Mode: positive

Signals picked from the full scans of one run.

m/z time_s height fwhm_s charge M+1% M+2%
329.988 353 5.4e1 2 - - -
139.041 353 5.3e1 5 - - -
237.960 353 4.9e1 3 - - -
775.215 353 3.0e1 5 - - -
121.031 353 2.6e1 3 - - -
213.150 353 1.1e1 3 - - -
233.993 354 2.7e1 4 - - -
689.203 355 3.6e1 5 - - -
690.228 355 2.4e1 3 - - -
358.149 356 2.7e1 3 - - -
100.509 356 1.4e1 11 - - -
158.007 360 1.9e1 12 - - -
128.955 360 4.0e1 17 - - -
130.967 360 3.8e1 6 - - -
182.987 360 2.0e1 7 - - -
110.020 360 1.5e1 12 - - -
741.198 360 1.4e1 6 - - -
422.235 362 3.1e1 5 - - -
201.010 362 1.9e1 3 - - -
115.968 362 1.4e1 6 - - -
469.120 363 5.3e1 5 - - -
433.249 363 2.3e1 4 - - -
700.207 363 4.7e1 4 - - -
631.167 363 3.7e1 6 - - -
353.091 363 2.9e1 5 - - -
186.962 364 2.5e1 10 - - -
331.091 364 3.6e1 7 - - -
925.230 365 1.6e1 4 - - -
749.223 365 1.5e1 4 - - -
1001.302 365 1.1e1 4 - - -
527.158 366 2.9e1 4 - - -
1209.650 366 1.2e1 5 - - -
128.952 367 4.0e1 5 - - -
102.092 367 2.6e1 13 - - -
671.206 367 4.3e1 6 - - -
629.142 368 4.6e1 3 - - -
130.970 368 4.0e1 12 - - -
1310.444 369 1.7e1 5 - - -
185.989 369 1.6e1 7 - - -
186.965 370 3.4e1 3 - - -
817.223 370 1.3e1 7 - - -
182.987 371 2.3e1 4 - - -
110.021 371 1.9e1 5 - - -
186.960 373 3.2e1 4 - - -
557.160 373 6.1e1 5 - - -
1461.539 373 5.2e1 5 - - -
114.973 373 1.2e1 10 - - -
442.275 374 2.7e1 4 - - -
479.151 374 2.3e1 6 - - -
823.334 374 1.9e1 3 - - -
690.222 375 2.5e1 3 - - -
331.085 375 2.6e1 3 - - -
158.001 375 1.7e1 5 - - -
316.159 376 2.6e1 6 - - -
209.158 377 2.5e1 4 - - -
301.257 378 4.2e1 4 - - -
510.176 378 1.2e1 4 - - -
115.969 378 1.6e1 7 - - -
895.253 378 1.5e1 5 - - -
159.967 378 1.1e1 4 - - -
613.166 379 2.3e1 6 - - -
1123.074 379 1.2e1 4 - - -
481.319 379 5.9e1 6 - - -
185.986 379 1.4e1 10 - - -
111.985 379 1.4e1 5 - - -
179.147 380 6.3e1 5 - - -
161.134 380 2.8e1 5 - - -
669.188 381 3.3e1 3 - - -
714.301 381 3.1e1 5 - - -
301.262 381 5.0e1 3 - - -
457.121 381 2.3e1 6 - - -
182.990 381 2.2e1 7 - - -
257.228 382 3.2e1 3 - - -
186.959 382 2.7e1 6 - - -
463.311 382 1.7e1 2 - - -
670.205 382 1.3e1 8 - - -
145.932 382 1.1e1 6 - - -
833.161 382 1.6e1 3 - - -
806.701 383 1.6e1 3 - - -
112.960 383 1.1e1 4 - - -
874.185 384 4.8e1 6 - - -
810.278 384 3.7e1 7 - - -
979.295 384 1.5e1 5 - - -
677.248 384 1.4e1 4 - - -
780.243 384 1.4e1 3 - - -
807.185 384 2.7e1 4 2 67 -
112.018 384 2.6e1 20 - - -
893.228 384 1.3e1 5 - - -
547.300 385 5.4e1 6 - - -
555.149 385 1.9e1 3 - - -
778.236 385 5.5e1 7 - - -
255.217 385 4.3e1 6 1 26 -
817.200 385 3.7e1 4 - - -
824.312 385 3.6e1 6 - - -
803.219 385 3.4e1 4 - - -
177.056 385 3.3e1 6 - - -
102.095 385 2.4e1 9 - - -
521.283 385 1.9e1 4 - - -
418.091 385 1.9e1 4 - - -
875.186 386 2.5e1 5 - - -
775.215 386 1.3e1 5 - - -
556.161 386 4.5e1 6 - - -
321.188 387 2.4e1 4 - - -
241.892 387 1.2e1 4 - - -
166.089 388 3.7e1 5 - - -
130.970 388 4.5e1 35 - - -
186.962 388 3.2e1 14 - - -
730.215 388 2.6e1 4 - - -
155.003 389 3.7e1 37 - - -
111.984 390 2.3e1 6 - - -
100.510 393 2.0e1 21 - - -
111.989 393 1.9e1 5 - - -
102.090 394 1.8e1 5 - - -
729.379 395 2.9e1 6 - - -
110.020 395 1.9e1 27 - - -
549.306 396 6.0e1 4 1 37 -
115.967 397 1.7e1 4 - - -
169.980 397 1.3e1 8 - - -
112.019 397 3.4e1 20 - - -
201.012 397 2.7e1 14 - - -
315.236 398 3.1e1 7 - - -
158.003 398 1.8e1 6 - - -
800.310 398 2.9e1 6 - - -
185.990 398 2.0e1 5 - - -
513.312 398 1.5e1 7 - - -
711.372 398 1.3e1 5 - - -
567.313 399 3.2e1 5 - - -
801.287 399 2.8e1 7 - - -
549.313 399 5.9e1 4 - - -
102.093 399 1.9e1 4 - - -
186.963 401 3.5e1 4 - - -
114.972 401 1.3e1 5 - - -
1705.426 402 1.2e1 5 - - -
155.006 403 3.2e1 4 - - -
1461.910 404 3.5e1 4 - - -
186.960 404 3.4e1 11 - - -
158.008 404 1.9e1 4 - - -
111.981 405 2.4e1 5 - - -
821.236 405 1.4e1 7 - - -
100.511 405 1.8e1 6 - - -
557.165 406 2.0e1 6 - - -
838.287 406 1.5e1 5 - - -
675.212 406 1.4e1 7 - - -
159.972 407 1.7e1 4 - - -
115.968 407 1.5e1 7 - - -
102.095 408 2.4e1 4 - - -
822.238 408 1.3e1 3 - - -
158.005 409 1.8e1 11 - - -
285.173 409 3.6e1 8 - - -
186.963 411 3.6e1 5 - - -
112.961 411 1.2e1 5 - - -
111.524 412 1.9e1 11 - - -
112.018 412 3.7e1 9 - - -
100.509 412 1.8e1 7 - - -
182.984 413 3.3e1 3 - - -
115.967 413 1.6e1 10 - - -
102.096 414 2.1e1 2 - - -
241.889 415 1.7e1 3 - - -
599.303 417 6.0e1 2 - - -
100.508 418 1.8e1 3 - - -
258.892 418 1.2e1 7 - - -
185.987 418 1.5e1 5 - - -
115.970 419 1.7e1 4 - - -
497.152 419 6.5e1 9 - - -
599.312 419 6.1e1 8 - - -
600.315 421 2.2e1 7 - - -
498.151 421 1.9e1 5 - - -
616.303 422 1.6e1 5 - - -
130.970 422 3.9e1 13 - - -
557.160 423 2.3e1 3 - - -
111.520 423 1.2e1 10 - - -
186.962 424 3.8e1 11 - - -
201.011 424 2.6e1 7 - - -
114.973 424 1.4e1 3 - - -
115.967 426 1.5e1 7 - - -
346.266 427 6.1e1 2 - - -
505.362 427 4.6e1 5 - - -
712.216 427 4.3e1 3 - - -
716.384 427 3.3e1 4 - - -
107.087 427 1.4e1 3 - - -
622.447 427 1.3e1 4 - - -
196.149 427 3.6e1 3 - - -
135.121 427 3.0e1 9 - - -
717.374 427 2.7e1 5 - - -
559.267 427 2.0e1 5 - - -
366.151 427 1.8e1 4 - - -
235.177 428 5.0e1 11 - - -
603.435 428 3.3e1 4 - - -
167.151 428 2.1e1 5 - - -
258.200 428 1.3e1 7 - - -
160.124 428 1.1e1 5 - - -
308.093 429 1.6e1 4 - - -
707.369 429 1.3e1 4 - - -
109.103 430 1.2e1 3 - - -
267.070 431 4.3e1 9 - - -
301.074 431 2.2e1 2 - - -
171.110 431 1.9e1 4 - - -
388.159 431 1.1e1 5 - - -
311.231 431 4.9e1 4 - - -
424.160 431 3.2e1 4 - - -
681.432 432 6.0e1 5 - - -
367.187 432 4.7e1 8 - - -
661.287 432 4.3e1 9 - - -
709.384 432 3.9e1 5 - - -
506.359 432 2.4e1 5 - - -
362.140 432 1.9e1 6 - - -
346.265 432 5.7e1 4 1 27 -
679.448 432 5.3e1 6 - - -
177.132 432 5.0e1 8 - - -
159.120 432 4.5e1 9 - - -
621.448 432 3.7e1 7 - - -
387.153 432 3.5e1 3 - - -
717.385 432 3.0e1 3 - - -
133.103 432 2.7e1 8 - - -
585.420 432 2.7e1 4 - - -
1093.536 432 2.4e1 7 - - -
167.147 432 2.0e1 5 - - -
1463.889 432 1.7e1 5 - - -
257.196 433 5.5e1 3 - - -
708.382 433 4.4e1 6 - - -
557.167 433 3.3e1 9 - - -
265.219 433 1.8e1 3 - - -
361.292 433 1.6e1 5 - - -
131.087 433 1.1e1 6 - - -
497.154 433 5.5e1 4 - - -
382.152 433 2.5e1 5 - - -
100.511 434 1.7e1 17 - - -
169.981 434 1.2e1 5 - - -
155.000 435 4.3e1 6 - - -
158.008 435 1.5e1 6 - - -
528.161 436 4.3e1 6 - - -
145.935 436 1.4e1 6 - - -
172.000 436 1.1e1 4 - - -
128.956 437 4.4e1 19 - - -
201.014 437 2.9e1 12 - - -
112.018 438 3.3e1 39 - - -
155.003 439 3.9e1 13 - - -
130.970 440 4.8e1 11 - - -
186.958 440 3.3e1 4 - - -
114.076 440 1.2e1 4 - - -
102.091 440 2.3e1 4 - - -
111.982 440 1.9e1 3 - - -
396.225 441 2.0e1 4 - - -
130.969 442 5.2e1 11 - - -
110.020 443 2.6e1 25 - - -
111.986 443 2.6e1 3 - - -
201.012 444 2.3e1 4 - - -
159.970 444 1.8e1 3 - - -
115.968 444 1.8e1 6 - - -
186.963 444 4.3e1 6 - - -
112.963 445 1.5e1 6 - - -
185.987 446 1.8e1 5 - - -
158.009 447 1.6e1 5 - - -
241.892 447 1.4e1 3 - - -
111.522 447 1.2e1 12 - - -
128.955 448 4.7e1 13 - - -
323.087 448 4.2e1 4 - - -
238.075 448 2.7e1 5 - - -
114.974 448 1.1e1 7 - - -
143.965 448 1.3e1 5 - - -
112.016 449 3.2e1 3 - - -
201.013 450 2.6e1 9 - - -
155.006 450 3.0e1 4 - - -
369.211 451 2.8e1 4 - - -
201.020 451 1.8e1 5 - - -
349.274 452 1.4e1 4 - - -
135.119 452 3.1e1 3 - - -
596.304 452 2.4e1 3 - - -
253.080 452 2.4e1 3 - - -
259.216 452 2.3e1 5 - - -
102.094 452 2.3e1 15 - - -
686.466 452 2.1e1 4 - - -
376.303 453 3.2e1 4 - - -
607.459 453 2.2e1 5 - - -
684.470 453 1.9e1 3 - - -
699.438 453 1.9e1 6 - - -
710.412 453 1.7e1 3 - - -
107.085 453 1.3e1 7 - - -
613.313 453 5.3e1 5 - - -
376.313 453 3.4e1 9 - - -
171.103 453 2.4e1 4 - - -
297.244 453 1.5e1 4 - - -
384.174 454 1.9e1 5 - - -
165.130 454 6.0e1 9 - - -
278.227 454 5.5e1 6 - - -
147.121 454 4.5e1 11 - - -
112.016 454 2.8e1 3 - - -
615.311 454 2.6e1 6 - - -
996.476 454 1.1e1 4 - - -
325.099 454 1.1e1 7 - - -
128.955 455 3.2e1 9 - - -
167.150 455 2.2e1 2 - - -
386.180 455 3.3e1 6 - - -
367.153 455 3.2e1 6 - - -
1461.883 455 2.3e1 5 - - -
768.315 455 1.2e1 2 - - -
1097.587 456 2.1e1 3 - - -
607.467 456 1.8e1 5 - - -
389.171 457 3.6e1 8 - - -
508.381 457 2.4e1 8 - - -
625.484 457 2.1e1 4 - - -
1102.547 457 1.5e1 5 - - -
362.293 457 5.5e1 6 - - -
150.137 457 1.9e1 4 - - -
178.132 457 1.2e1 7 - - -
171.109 458 2.4e1 3 - - -
278.221 458 5.7e1 8 - - -
362.298 458 5.2e1 10 - - -
596.322 458 4.2e1 5 1 60 -
121.105 458 3.8e1 4 - - -
426.182 458 2.9e1 5 - - -
273.081 458 2.4e1 5 - - -
981.479 458 2.1e1 4 - - -
427.194 458 1.4e1 4 - - -
480.233 459 5.4e1 5 - - -
159.121 459 5.1e1 10 - - -
685.454 459 4.7e1 5 - - -
386.176 459 2.9e1 5 - - -
107.088 459 2.2e1 9 - - -
489.365 459 3.0e1 10 - - -
105.070 459 2.3e1 6 - - -
151.110 459 2.2e1 7 - - -
237.147 459 1.7e1 4 - - -
109.105 459 1.2e1 6 - - -
177.129 460 5.7e1 7 - - -
135.121 460 5.4e1 7 - - -
712.410 460 4.9e1 11 1 67 -
133.104 460 5.8e1 9 - - -
159.977 460 1.2e1 7 - - -
389.171 461 2.5e1 2 - - -
137.136 461 4.3e1 11 - - -
182.985 462 1.6e1 5 - - -
369.006 462 1.3e1 5 - - -
749.312 463 3.2e1 5 - - -
128.951 463 2.6e1 4 - - -
454.295 463 1.5e1 5 - - -
297.109 463 1.4e1 4 - - -
480.244 463 3.2e1 5 - - -
453.286 464 4.4e1 5 1 33 -
487.244 464 3.5e1 8 - - -
198.163 464 3.1e1 9 - - -
237.153 464 2.9e1 6 - - -
105.074 464 1.8e1 7 - - -
119.090 464 4.9e1 9 - - -
749.298 464 2.8e1 7 - - -
467.277 464 1.8e1 5 - - -
538.158 464 1.6e1 4 - - -
273.085 465 4.6e1 5 - - -
237.148 465 2.3e1 5 - - -
351.225 465 1.3e1 4 - - -
750.313 465 2.4e1 4 - - -
536.152 465 2.0e1 6 - - -
107.084 465 1.2e1 3 - - -
121.105 466 2.1e1 4 - - -
596.300 466 2.0e1 4 - - -
275.203 466 1.6e1 2 - - -
158.002 466 1.4e1 5 - - -
123.081 466 1.3e1 6 - - -
236.075 466 1.2e1 4 - - -
241.891 466 1.2e1 4 - - -
111.988 467 1.2e1 6 - - -
102.090 467 1.6e1 3 - - -
364.150 467 1.2e1 3 - - -
186.962 468 3.5e1 12 - - -
201.011 469 2.4e1 8 - - -
154.998 470 3.1e1 7 - - -
185.988 470 2.3e1 11 - - -
682.285 471 1.9e1 7 - - -
680.268 471 3.2e1 6 - - -
158.010 472 1.6e1 7 - - -
110.022 472 2.5e1 10 - - -
114.972 472 1.2e1 16 - - -
159.974 473 1.6e1 4 - - -
640.244 474 2.8e1 6 - - -
299.246 474 2.9e1 5 - - -
139.991 474 2.1e1 5 - - -
241.886 474 1.3e1 2 - - -
283.250 475 4.9e1 6 - - -
185.991 475 1.7e1 6 - - -
636.243 476 2.4e1 5 - - -
143.959 476 1.4e1 3 - - -
607.316 477 4.1e1 9 - - -
201.012 477 3.3e1 7 - - -
283.253 478 3.9e1 4 - - -
159.972 478 1.3e1 3 - - -
602.350 478 4.4e1 4 - - -
186.960 478 4.0e1 5 - - -
680.279 478 3.3e1 5 - - -
679.267 478 3.1e1 12 - - -
513.286 478 2.7e1 8 - - -
682.274 478 2.2e1 5 - - -
128.955 479 4.6e1 30 - - -
617.236 479 1.7e1 5 - - -
284.248 479 1.1e1 3 - - -
531.306 479 6.3e1 3 - - -
547.302 479 2.8e1 6 - - -
185.994 480 1.7e1 3 - - -
683.281 480 1.3e1 4 - - -
143.966 480 1.2e1 4 - - -
257.234 480 5.7e1 8 - - -
